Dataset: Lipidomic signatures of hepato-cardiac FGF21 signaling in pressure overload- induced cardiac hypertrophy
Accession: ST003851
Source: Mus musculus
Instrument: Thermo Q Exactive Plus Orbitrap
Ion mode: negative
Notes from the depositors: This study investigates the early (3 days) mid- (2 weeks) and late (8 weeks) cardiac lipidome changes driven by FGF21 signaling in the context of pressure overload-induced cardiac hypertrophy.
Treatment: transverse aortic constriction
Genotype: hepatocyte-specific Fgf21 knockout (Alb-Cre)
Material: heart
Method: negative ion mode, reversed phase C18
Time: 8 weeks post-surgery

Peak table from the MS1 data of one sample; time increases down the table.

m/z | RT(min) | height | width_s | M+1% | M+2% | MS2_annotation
246.8237 | 9.96 | 1.1e6 | 48 | - | - |
242.9058 | 9.96 | 8.5e5 | 45 | - | - |
199.8502 | 9.96 | 6.7e5 | 43 | - | - |
198.9035 | 9.96 | 6.5e5 | 36 | - | - |
201.8582 | 9.96 | 4.7e5 | 48 | - | - |
776.5614 | 10.03 | 2.8e6 | 10 | 47 | 13 | C45H80NO7P [M-H]-
240.8251 | 10.08 | 7.2e5 | 41 | - | - |
156.8936 | 10.09 | 5.6e5 | 62 | - | - |
187.8878 | 10.09 | 4.4e5 | 82 | - | - |
333.8567 | 10.10 | 4.0e5 | 45 | - | - |
244.8230 | 10.11 | 8.2e5 | 48 | - | - |
792.5564 | 10.15 | 9.4e6 | 11 | 49 | 13 | PE 40:5, C45H80NO8P [M-H]-
248.8257 | 10.17 | 4.2e5 | 48 | - | - |
700.5297 | 10.18 | 1.7e6 | 13 | 42 | 11 | C39H76NO7P [M-H]-
336.8563 | 10.19 | 5.9e5 | 46 | - | - |
245.8243 | 10.19 | 4.3e5 | 45 | - | - |
768.5560 | 10.21 | 2.1e6 | 11 | 53 | 13 | C43H80NO8P [M-H]-
242.8234 | 10.22 | 4.5e5 | 48 | - | - |
243.8241 | 10.23 | 7.9e5 | 47 | - | - |
334.8557 | 10.23 | 3.8e5 | 44 | - | - |
844.6093 | 10.24 | 8.1e5 | 12 | 54 | 16 | PC 37:2, C45H86NO8P [M+HCOO]-
750.5455 | 10.32 | 1.1e7 | 11 | 46 | 11 | C43H78NO7P [M-H]-
882.6243 | 10.36 | 6.1e5 | 12 | 56 | - |
907.6278 | 10.40 | 3.8e5 | 15 | 37 | 9 |
859.5885 | 10.41 | 6.4e5 | 25 | 65 | - |
803.6298 | 10.45 | 9.0e6 | 14 | 51 | 13 | SM 38:1;O2, C43H87N2O6P [M+HCOO]-
776.5611 | 10.45 | 6.2e6 | 12 | 50 | 12 | C45H80NO7P [M-H]-
906.6245 | 10.45 | 6.8e5 | 14 | - | - | PC 42:6, C50H88NO8P [M+HCOO]-
780.5557 | 10.46 | 1.3e6 | 11 | 46 | 13 |
806.5929 | 10.64 | 2.9e6 | 14 | 47 | 13 |
243.8993 | 10.68 | 2.0e6 | 15 | 2 | 39 |
244.8971 | 10.68 | 1.1e6 | 15 | - | - |
198.9035 | 10.69 | 4.7e5 | 14 | - | - |
818.5718 | 10.70 | 4.0e5 | 11 | 46 | 14 |
156.8936 | 10.72 | 5.7e5 | 22 | - | - |
726.5455 | 10.83 | 6.4e6 | 12 | - | - | C41H78NO7P [M-H]-
728.5517 | 10.83 | 7.0e5 | 11 | 19 | - |
727.5487 | 10.87 | 2.8e6 | 12 | - | - |
855.6606 | 10.87 | 1.7e6 | 12 | 51 | 14 | SM 42:3;O2, C47H91N2O6P [M+HCOO]-
752.5607 | 10.87 | 4.7e5 | 13 | 47 | 14 |
158.0810 | 10.88 | 4.9e5 | 249 | - | - |
172.0968 | 10.88 | 4.1e5 | 167 | 10 | - |
829.6454 | 10.95 | 2.0e6 | 14 | 54 | 14 | SM 40:2;O2, C45H89N2O6P [M+HCOO]-
832.6087 | 10.96 | 1.5e7 | 20 | 49 | 13 |
778.5768 | 10.96 | 4.7e5 | 13 | 47 | - |
788.5610 | 11.00 | 6.1e5 | 12 | 55 | 15 | C46H80NO7P [M-H]-
187.8878 | 11.00 | 4.3e5 | 37 | - | - |
794.5716 | 11.09 | 9.5e5 | 12 | 53 | 15 | PE 40:4, C45H82NO8P [M-H]-
818.5718 | 11.18 | 1.3e6 | 12 | 50 | 15 | C47H82NO8P [M-H]-
199.8502 | 11.23 | 6.1e5 | 13 | - | - |
187.8878 | 11.24 | 4.7e5 | 25 | - | - |
199.8502 | 11.35 | 6.2e5 | 6 | - | - |
164.8943 | 11.35 | 3.9e5 | 263 | - | - |
728.5613 | 11.36 | 5.3e5 | 14 | 43 | 14 |
719.5437 | 11.36 | 5.1e5 | 13 | - | - |
718.5403 | 11.41 | 1.2e6 | 13 | - | - | PE 34:0, C39H78NO8P [M-H]-
858.6242 | 11.41 | 1.1e6 | 18 | 50 | 14 | PC 38:2, C46H88NO8P [M+HCOO]-
776.5610 | 11.51 | 7.7e5 | 13 | 46 | 14 |
199.8502 | 11.52 | 7.3e5 | 10 | - | - |
204.9396 | 11.52 | 5.0e5 | 11 | - | - |
817.6452 | 11.58 | 4.9e5 | 15 | - | - | SM 39:1;O2, C44H89N2O6P [M+HCOO]-
744.5562 | 11.73 | 3.9e6 | 13 | 41 | 10 |
204.9396 | 11.76 | 5.0e5 | 36 | - | - |
156.8936 | 11.78 | 6.1e5 | 140 | - | - |
184.8887 | 11.79 | 4.3e5 | 212 | - | - |
199.8502 | 11.82 | 7.2e5 | 18 | - | - |
245.8242 | 11.82 | 4.5e5 | 121 | - | - |
158.8919 | 11.82 | 4.0e5 | 138 | - | - |
244.8229 | 11.83 | 7.5e5 | 123 | - | - |
240.8251 | 11.83 | 6.7e5 | 120 | - | - |
200.8580 | 11.84 | 2.2e6 | 121 | - | - |
246.8236 | 11.84 | 1.1e6 | 121 | - | - |
336.8563 | 11.84 | 6.1e5 | 119 | - | - |
201.8582 | 11.84 | 5.0e5 | 117 | - | - |
334.8556 | 11.84 | 4.3e5 | 117 | - | - |
242.9058 | 11.86 | 1.0e6 | 118 | - | - |
159.8927 | 11.90 | 6.6e5 | 213 | - | - |
190.8874 | 11.91 | 7.5e5 | 246 | - | - |
188.8866 | 11.91 | 5.1e5 | 186 | - | - |
333.8567 | 11.91 | 4.1e5 | 117 | - | - |
162.8922 | 11.92 | 9.5e5 | 215 | - | - |
161.8928 | 11.92 | 4.0e5 | 184 | - | - |
161.8844 | 11.95 | 4.4e5 | 216 | - | - |
794.5716 | 12.01 | 4.3e5 | 11 | - | - | PE 40:4, C45H82NO8P [M-H]-
817.6453 | 12.07 | 2.7e6 | 15 | 52 | 13 | SM 39:1;O2, C44H89N2O6P [M+HCOO]-
160.8915 | 12.07 | 6.7e5 | 263 | - | - |
199.8502 | 12.07 | 6.1e5 | 5 | - | - |
770.5715 | 12.15 | 5.6e5 | 13 | 34 | 13 |
204.9396 | 12.28 | 4.4e5 | 5 | - | - |
161.8928 | 12.29 | 3.8e5 | 17 | - | - |
188.8866 | 12.30 | 4.8e5 | 57 | - | - |
187.8878 | 12.30 | 4.7e5 | 56 | - | - |
199.8502 | 12.39 | 6.9e5 | 19 | - | - |
187.8878 | 12.44 | 4.5e5 | 45 | - | - |
204.9396 | 12.56 | 5.1e5 | 35 | - | - |
778.5765 | 12.57 | 5.9e5 | 14 | 51 | - |
828.5924 | 12.59 | 5.7e5 | 12 | 61 | 21 |
859.5883 | 12.60 | 3.7e5 | 16 | 60 | - |
802.5769 | 12.63 | 8.5e6 | 14 | 54 | 15 | C47H82NO7P [M-H]-
243.8241 | 12.63 | 7.7e5 | 123 | - | - |
843.6606 | 12.64 | 6.6e5 | 17 | 48 | 16 | SM 41:2;O2, C46H91N2O6P [M+HCOO]-
242.8234 | 12.68 | 4.3e5 | 120 | - | - |
248.8256 | 12.70 | 4.2e5 | 120 | - | - |
199.8502 | 12.75 | 7.2e5 | 12 | - | - |
199.8502 | 12.86 | 6.7e5 | 5 | - | - |
199.8502 | 12.93 | 7.0e5 | 4 | - | - |
217.8776 | 12.96 | 6.3e5 | 64 | - | - |
199.8502 | 12.96 | 6.1e5 | 6 | - | - |
244.8970 | 13.02 | 4.8e6 | 16 | - | - |
198.9034 | 13.02 | 1.8e6 | 18 | - | - |
247.8922 | 13.02 | 4.9e5 | 14 | - | - |
702.5452 | 13.03 | 8.0e5 | 7 | 43 | 13 | C39H78NO7P [M-H]-
171.8842 | 13.04 | 3.7e5 | 30 | - | - |
243.8993 | 13.06 | 9.8e6 | 14 | - | - |
245.8946 | 13.06 | 3.8e6 | 14 | - | - |
780.5923 | 13.07 | 4.1e5 | 5 | 47 | - |
728.5611 | 13.12 | 2.9e6 | 6 | 45 | 11 |
778.5766 | 13.16 | 4.6e6 | 5 | 49 | 12 | C45H82NO7P [M-H]-
874.6661 | 13.16 | 9.1e5 | 5 | 53 | 13 |
857.6761 | 13.19 | 2.5e7 | 5 | 51 | 14 | SM 42:2;O2, C47H93N2O6P [M+HCOO]-
804.5922 | 13.19 | 2.0e6 | 6 | 50 | 14 |
609.5579 | 13.19 | 4.3e5 | 19 | 51 | - |
831.6608 | 13.20 | 4.1e7 | 6 | 51 | 14 |
762.6009 | 13.20 | 1.7e6 | 7 | 47 | 12 |
745.6109 | 13.20 | 1.4e6 | 6 | 35 | 24 |
859.5879 | 13.20 | 1.3e6 | 8 | 60 | 23 |
725.6421 | 13.20 | 5.3e5 | 7 | 48 | - |
742.6322 | 13.20 | 5.0e5 | 6 | 59 | - |
771.6422 | 13.20 | 4.9e5 | 4 | 47 | 21 |
821.6318 | 13.20 | 4.3e5 | 6 | 57 | 57 |
1044.8573 | 13.20 | 4.3e5 | 10 | 63 | 22 |
839.6193 | 13.20 | 4.0e5 | 7 | 53 | 18 |
1027.8667 | 13.20 | 3.9e5 | 7 | 62 | 28 |
771.6291 | 13.20 | 3.7e5 | 6 | - | - |
848.6503 | 13.22 | 1.6e6 | 6 | 47 | 10 |
729.6160 | 13.22 | 8.5e5 | 8 | 45 | 12 |
158.0810 | 13.22 | 8.4e5 | 25 | 6 | - |
843.5932 | 13.22 | 7.5e5 | 12 | 70 | 18 |
945.6378 | 13.22 | 4.9e5 | 6 | 66 | 23 |
581.5268 | 13.22 | 4.4e5 | 14 | 41 | - |
834.6243 | 13.25 | 7.3e5 | 6 | 50 | 15 |
730.5766 | 13.25 | 5.3e5 | 5 | 41 | - |
860.6395 | 13.26 | 3.2e6 | 7 | 51 | 14 |
780.5924 | 13.28 | 1.6e6 | 4 | 49 | 13 | C45H83NO7P-
754.5765 | 13.29 | 5.6e6 | 4 | 48 | 11 | C43H81NO7P-
638.5736 | 13.37 | 2.9e6 | 5 | 42 | - |
655.5638 | 13.37 | 9.3e5 | 4 | 43 | - |
746.5716 | 13.38 | 7.5e5 | 5 | 43 | - |
756.5923 | 13.39 | 6.8e5 | 4 | 54 | - |
772.5871 | 13.41 | 4.4e6 | 4 | 45 | 9 | PE 38:1, C43H84NO8P [M-H]-
854.6736 | 13.41 | 6.1e5 | 4 | 50 | - |
828.6584 | 13.44 | 1.6e6 | 4 | 54 | 17 |
845.6482 | 13.44 | 5.2e5 | 4 | 44 | - |
690.6050 | 13.46 | 1.4e6 | 3 | 45 | 12 |
859.6922 | 13.46 | 9.3e5 | 5 | 46 | 14 |
707.5951 | 13.46 | 4.7e5 | 3 | 44 | - |
664.5896 | 13.47 | 2.7e6 | 4 | 39 | - |
833.6772 | 13.47 | 1.1e6 | 5 | 57 | 13 |
681.5795 | 13.47 | 1.0e6 | 3 | 42 | - |
217.8776 | 13.48 | 4.3e5 | 11 | - | - |
244.8970 | 13.49 | 2.2e6 | 11 | 8 | - |
198.9034 | 13.49 | 8.8e5 | 11 | - | - |
871.6923 | 13.52 | 3.8e5 | 5 | 57 | 13 | SM 43:2;O2, C48H95N2O6P [M+HCOO]-
845.6764 | 13.55 | 1.4e7 | 5 | 54 | 14 |
862.6664 | 13.55 | 9.7e5 | 6 | 49 | 16 |
959.6537 | 13.55 | 3.9e5 | 6 | 62 | 18 |
856.6237 | 13.58 | 4.2e5 | 4 | 42 | - |
830.6085 | 13.61 | 4.8e5 | 5 | 50 | - | C49H86NO7P [M-H]-
198.9035 | 13.68 | 1.0e6 | 13 | - | - |
244.8970 | 13.70 | 2.6e6 | 13 | - | - |
652.5895 | 13.70 | 8.7e5 | 4 | 46 | - |
217.8777 | 13.70 | 5.1e5 | 13 | - | - |
730.5768 | 13.71 | 6.6e5 | 5 | 41 | - | C41H81NO7P-
204.9396 | 13.71 | 6.5e5 | 55 | - | - |
756.5921 | 13.73 | 6.4e5 | 7 | 52 | 11 |
842.6739 | 13.74 | 6.8e5 | 4 | 53 | - |
678.6050 | 13.78 | 1.1e6 | 4 | 40 | - | C42H80NO5-
158.0811 | 13.83 | 6.4e5 | 42 | - | - |
859.6921 | 13.85 | 1.5e7 | 5 | 52 | 15 |
876.6822 | 13.85 | 1.1e6 | 7 | 58 | 13 |
692.6206 | 13.96 | 4.5e6 | 3 | 44 | 9 |
709.6107 | 13.96 | 1.6e6 | 3 | 45 | 10 |
156.8936 | 13.96 | 5.9e5 | 13 | - | - |
806.5979 | 13.96 | 4.2e5 | 3 | 56 | - |
201.9400 | 13.98 | 5.1e5 | 86 | - | - |
666.6052 | 13.99 | 5.5e6 | 3 | 43 | 10 | C41H80NO5-
683.5951 | 13.99 | 1.8e6 | 3 | 38 | 10 |
856.6894 | 14.01 | 9.8e5 | 4 | 52 | 14 |
692.6206 | 14.07 | 1.6e6 | 4 | 43 | 11 |
709.6109 | 14.07 | 5.4e5 | 4 | - | - |
243.8241 | 14.13 | 4.2e5 | 54 | - | - |
873.7079 | 14.16 | 5.0e5 | 6 | 46 | 17 |
158.9743 | 14.17 | 1.6e6 | 49 | - | - |
200.8580 | 14.17 | 9.7e5 | 85 | - | - |
156.8936 | 14.17 | 5.1e5 | 7 | - | - |
198.9409 | 14.17 | 4.6e5 | 106 | - | - |
161.8928 | 14.17 | 3.9e5 | 88 | - | - |
160.8915 | 14.19 | 6.5e5 | 91 | - | - |
158.0811 | 14.19 | 6.5e5 | 12 | - | - |
159.8927 | 14.19 | 6.2e5 | 48 | - | - |
